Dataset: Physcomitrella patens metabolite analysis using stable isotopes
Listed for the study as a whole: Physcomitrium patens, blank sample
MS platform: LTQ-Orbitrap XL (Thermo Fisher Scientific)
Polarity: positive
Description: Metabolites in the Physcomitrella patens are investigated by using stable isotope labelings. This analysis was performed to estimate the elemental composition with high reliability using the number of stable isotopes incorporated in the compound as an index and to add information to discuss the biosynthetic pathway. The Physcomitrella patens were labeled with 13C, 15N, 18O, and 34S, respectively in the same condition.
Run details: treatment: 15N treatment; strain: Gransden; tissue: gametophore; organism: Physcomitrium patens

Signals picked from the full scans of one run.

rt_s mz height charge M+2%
1017 163.133 1.9e5 - -
1017 337.121 1.6e5 - -
1017 455.153 1.4e5 1 -
1019 385.147 6.8e5 1 -
1019 231.050 6.5e5 1 -
1019 750.266 4.6e5 1 13
1019 331.102 4.2e5 1 -
1019 412.181 3.1e5 1 -
1019 447.122 2.4e5 1 -
1019 421.043 2.3e5 - -
1019 405.079 1.8e5 1 7
1021 455.173 4.7e5 1 -
1021 707.265 3.9e5 1 6
1021 628.258 3.6e5 - -
1021 277.167 2.9e5 1 -
1021 133.099 2.6e5 - -
1021 263.144 2.5e5 1 89
1021 448.194 1.5e5 1 -
1021 198.127 1.4e5 - -
1021 454.176 1.4e5 - -
1023 261.145 3.2e5 - -
1023 525.270 3.0e5 - -
1023 673.317 2.7e5 1 -
1023 761.357 2.4e5 1 -
1023 557.270 2.3e5 1 -
1025 197.127 9.0e5 2 -
1025 196.130 8.8e5 2 -
1025 196.629 4.9e5 2 -
1025 394.244 3.7e5 - -
1025 199.122 2.1e5 2 -
1025 393.247 2.0e5 - -
1025 391.253 1.9e5 - -
1025 381.182 1.8e5 2 -
1025 226.152 1.4e5 2 -
1025 133.086 1.4e5 - -
1027 187.650 8.6e5 - -
1027 359.281 7.2e5 1 32
1027 445.134 5.2e5 1 -
1027 181.141 4.9e5 2 -
1027 362.272 4.4e5 - -
